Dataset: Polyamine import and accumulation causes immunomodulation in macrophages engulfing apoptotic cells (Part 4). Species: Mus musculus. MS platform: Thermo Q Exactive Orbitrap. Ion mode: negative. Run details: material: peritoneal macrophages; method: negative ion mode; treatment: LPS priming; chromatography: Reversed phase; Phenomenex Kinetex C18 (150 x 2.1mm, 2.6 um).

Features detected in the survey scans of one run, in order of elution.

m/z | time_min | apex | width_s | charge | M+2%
425.185 | 2.00 | 2.9e4 | 12 | - | -
419.151 | 2.00 | 2.8e4 | 9 | - | -
237.149 | 2.00 | 1.8e4 | 2 | - | -
834.528 | 2.00 | 1.5e4 | 6 | - | -
137.890 | 2.00 | 1.4e4 | 8 | - | -
174.886 | 2.00 | 1.0e4 | 4 | - | -
836.542 | 2.00 | 9.8e3 | 5 | - | -
286.202 | 2.00 | 2.5e4 | 2 | - | -
465.304 | 2.00 | 2.0e4 | 2 | - | -
361.278 | 2.00 | 1.3e4 | 9 | - | -
223.028 | 2.01 | 1.6e5 | 2 | - | -
240.058 | 2.01 | 1.1e5 | 2 | - | -
241.056 | 2.01 | 7.9e4 | 2 | - | -
224.027 | 2.01 | 1.9e4 | 2 | - | -
285.065 | 2.01 | 1.7e4 | 2 | - | -
811.531 | 2.01 | 1.0e4 | 6 | - | -
83.026 | 2.03 | 1.1e4 | 11 | - | -
520.392 | 2.03 | 9.8e3 | 13 | - | -
160.955 | 2.03 | 8.5e3 | 2 | - | -
865.501 | 2.04 | 3.8e4 | 2 | - | -
243.196 | 2.04 | 7.1e3 | 2 | - | -
167.045 | 2.04 | 5.9e3 | 3 | - | -
227.165 | 2.05 | 1.4e5 | 2 | 1 | -
841.502 | 2.05 | 4.4e4 | 2 | - | -
313.238 | 2.05 | 1.2e4 | 3 | - | -
285.207 | 2.05 | 9.1e3 | 2 | - | -
445.199 | 2.06 | 4.7e4 | 2 | - | -
867.517 | 2.06 | 4.0e4 | 2 | - | -
431.184 | 2.06 | 3.2e4 | 2 | - | -
207.138 | 2.06 | 1.5e4 | 2 | - | -
152.082 | 2.06 | 1.5e4 | 15 | - | -
191.107 | 2.06 | 1.1e4 | 2 | - | -
181.072 | 2.06 | 7.2e3 | 8 | - | -
178.080 | 2.06 | 6.1e3 | 4 | - | -
194.056 | 2.06 | 5.0e3 | 3 | - | -
885.549 | 2.07 | 1.4e4 | 7 | 1 | -
473.217 | 2.07 | 1.4e4 | 3 | - | -
174.085 | 2.07 | 9.0e3 | 11 | - | -
160.087 | 2.07 | 8.5e3 | 10 | - | -
241.180 | 2.07 | 6.8e3 | 4 | - | -
215.093 | 2.07 | 6.6e3 | 10 | - | -
207.088 | 2.07 | 8.1e3 | 10 | - | -
843.517 | 2.08 | 2.5e4 | 3 | - | -
211.133 | 2.08 | 2.0e4 | 3 | - | -
169.122 | 2.08 | 1.2e4 | 4 | - | -
147.074 | 2.08 | 7.8e3 | 13 | - | -
179.093 | 2.09 | 9.6e3 | 14 | - | -
162.049 | 2.09 | 4.8e3 | 4 | - | -
869.533 | 2.10 | 2.5e4 | 3 | 1 | -
199.098 | 2.10 | 9.1e3 | 4 | - | -
135.074 | 2.10 | 7.2e3 | 6 | - | -
269.115 | 2.10 | 5.4e3 | 5 | - | -
148.087 | 2.11 | 8.6e3 | 10 | - | -
201.096 | 2.11 | 6.5e3 | 5 | - | -
150.049 | 2.11 | 4.8e3 | 3 | - | -
137.082 | 2.12 | 9.5e3 | 14 | - | -
242.104 | 2.12 | 6.5e3 | 6 | - | -
845.532 | 2.13 | 8.2e3 | 2 | - | -
171.138 | 2.15 | 1.1e5 | 2 | 1 | -
245.115 | 2.16 | 7.0e3 | 6 | - | -
195.067 | 2.17 | 8.4e3 | 6 | - | -
199.081 | 2.18 | 8.4e3 | 9 | - | -
222.078 | 2.18 | 6.5e3 | 7 | - | -
92.973 | 2.18 | 6.4e3 | 3 | - | -
269.212 | 2.19 | 1.5e4 | 4 | - | -
271.227 | 2.19 | 1.2e4 | 4 | - | -
194.097 | 2.19 | 9.9e3 | 5 | - | -
525.200 | 2.19 | 8.6e3 | 4 | - | -
82.003 | 2.19 | 8.0e3 | 3 | - | -
129.091 | 2.19 | 7.2e3 | 2 | - | -
246.099 | 2.19 | 8.0e3 | 10 | - | -
343.170 | 2.19 | 7.6e3 | 8 | - | -
270.111 | 2.19 | 7.4e3 | 7 | - | -
109.050 | 2.20 | 9.9e3 | 14 | - | -
123.901 | 2.20 | 8.8e3 | 4 | - | -
140.034 | 2.20 | 6.8e3 | 6 | - | -
253.084 | 2.21 | 1.4e4 | 9 | - | -
242.115 | 2.21 | 1.2e4 | 7 | - | -
185.070 | 2.21 | 6.6e3 | 4 | - | -
145.027 | 2.21 | 6.3e3 | 2 | - | -
70.011 | 2.21 | 7.5e3 | 4 | - | -
207.088 | 2.22 | 1.0e4 | 3 | - | -
185.154 | 2.23 | 2.5e4 | 3 | - | -
469.283 | 2.23 | 9.0e3 | 7 | - | -
76.002 | 2.24 | 8.1e3 | 2 | - | -
177.985 | 2.24 | 9.4e3 | 11 | - | -
165.985 | 2.25 | 1.7e4 | 19 | - | -
112.026 | 2.25 | 9.3e3 | 7 | - | -
212.068 | 2.25 | 9.3e3 | 7 | - | -
122.011 | 2.25 | 9.2e3 | 7 | - | -
160.038 | 2.25 | 8.4e3 | 2 | - | -
183.030 | 2.25 | 8.0e3 | 3 | - | -
92.010 | 2.26 | 4.3e4 | 12 | - | -
123.006 | 2.26 | 1.8e4 | 29 | - | -
253.120 | 2.26 | 8.4e3 | 13 | - | -
104.011 | 2.26 | 8.0e3 | 4 | - | -
520.392 | 2.26 | 7.5e3 | 4 | - | -
248.973 | 2.27 | 2.6e4 | 2 | - | -
341.173 | 2.27 | 1.8e4 | 28 | - | -
190.036 | 2.27 | 1.2e4 | 18 | - | -
